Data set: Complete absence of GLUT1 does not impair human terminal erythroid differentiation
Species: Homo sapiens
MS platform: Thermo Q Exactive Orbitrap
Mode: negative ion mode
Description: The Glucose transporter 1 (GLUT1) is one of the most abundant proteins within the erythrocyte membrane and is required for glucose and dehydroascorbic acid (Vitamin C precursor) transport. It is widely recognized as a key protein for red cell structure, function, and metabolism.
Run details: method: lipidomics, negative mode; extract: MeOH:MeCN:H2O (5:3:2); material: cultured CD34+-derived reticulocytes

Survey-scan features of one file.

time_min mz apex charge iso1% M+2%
2.79 158.0812 1.5e4 - - -
2.80 558.3649 1.0e5 - - -
2.80 495.3692 8.8e4 - - -
2.80 451.3427 3.7e4 - - -
2.80 774.4931 2.9e4 - - -
2.80 478.3304 2.2e4 - - -
2.80 617.2572 1.1e5 1 53 -
2.80 973.5214 1.0e5 1 57 -
2.80 423.3843 1.0e5 1 31 -
2.80 704.4514 9.2e4 1 33 -
2.80 351.2517 8.9e4 - - -
2.80 486.2571 7.1e4 2 64 -
2.80 693.2076 6.2e4 - - -
2.80 832.5343 5.2e4 - - -
2.80 678.4354 4.3e4 - - -
2.80 569.2015 4.2e4 - - -
2.80 693.4822 3.7e4 - - -
2.80 830.5183 3.1e4 - - -
2.80 792.5387 3.0e4 - - -
2.80 802.4888 2.8e4 - - -
2.80 879.5738 2.6e4 - - -
2.80 255.1242 2.1e4 - - -
2.80 917.5416 2.0e4 - - -
2.80 156.0655 1.6e4 - - -
2.81 474.2569 1.2e5 2 51 -
2.81 461.1162 7.2e4 1 34 -
2.81 860.5662 7.2e4 - - -
2.81 386.3276 6.0e4 - - -
2.81 930.5703 4.8e4 - - -
2.81 716.4873 4.3e4 - - -
2.81 962.6339 4.0e4 1 60 -
2.81 471.2422 2.8e4 - - -
2.81 919.5584 2.0e4 - - -
2.81 263.1653 2.0e4 - - -
2.82 666.4356 1.3e5 1 28 -
2.82 242.1759 1.2e5 - - -
2.82 493.3358 9.1e4 - - -
2.82 475.3428 8.0e4 - - -
2.82 1480.8461 6.8e4 1 102 -
2.82 636.4251 4.3e4 - - -
2.82 341.3061 3.3e4 - - -
2.82 856.4986 3.0e4 - - -
2.82 675.1866 2.5e4 - - -
2.82 131.0701 2.1e4 - - -
2.83 921.6267 5.0e4 1 65 -
2.83 851.5377 4.9e4 - - -
2.83 840.5034 2.1e4 - - -
2.83 728.4863 1.8e4 - - -
2.84 842.5194 9.2e4 - - -
2.84 431.3529 4.9e4 - - -
2.84 509.3301 3.8e4 - - -
2.84 314.0778 3.8e4 - - -
2.84 542.3695 3.2e4 - - -
2.84 559.3462 3.2e4 - - -
2.84 833.5365 2.7e4 - - -
2.84 315.0751 2.2e4 - - -
2.84 298.0464 2.0e4 - - -
2.84 873.5159 2.0e4 - - -
2.84 408.2677 1.8e4 - - -
2.85 515.3741 8.5e4 1 32 -
2.85 441.1956 6.7e4 1 28 -
2.85 775.5619 6.6e4 1 51 -
2.85 461.3486 5.4e4 - - -
2.85 427.2339 4.6e4 - - -
2.85 731.4870 2.9e4 - - -
2.85 925.5209 1.3e5 1 50 17
2.85 461.2499 1.0e5 2 49 -
2.85 462.2572 1.0e5 2 52 -
2.85 975.5368 8.5e4 1 47 -
2.85 508.3561 6.9e4 - - -
2.85 487.2656 5.2e4 2 58 -
2.85 746.4983 5.1e4 1 44 -
2.85 507.3510 4.8e4 - - -
2.85 786.4933 4.6e4 - - -
2.85 627.4642 4.2e4 - - -
2.85 527.3950 3.9e4 - - -
2.85 662.4408 3.6e4 - - -
2.85 963.5848 3.0e4 - - -
2.85 697.4903 2.6e4 - - -
2.85 299.0438 1.7e4 - - -
2.86 445.3324 1.3e5 - - -
2.86 650.4409 8.3e4 1 41 -
2.86 1026.5798 4.8e4 1 58 -
2.86 849.5232 3.3e4 - - -
2.86 803.5936 2.9e4 - - -
2.87 407.2652 7.5e4 - - -
2.87 384.3203 5.4e4 - - -
2.87 168.0017 3.7e4 - - -
2.87 677.4872 2.9e4 - - -
2.87 395.2439 7.1e4 - - -
2.87 746.4621 4.9e4 - - -
2.87 639.3037 3.5e4 - - -
2.87 711.5424 3.4e4 - - -
2.87 317.9764 2.6e4 - - -
2.87 687.4615 2.5e4 - - -
2.87 519.3905 2.2e4 - - -
2.87 246.8953 2.1e4 - - -
2.87 225.1492 2.0e4 - - -
2.88 190.8585 1.6e5 - - -
2.88 216.8799 1.4e5 - - -
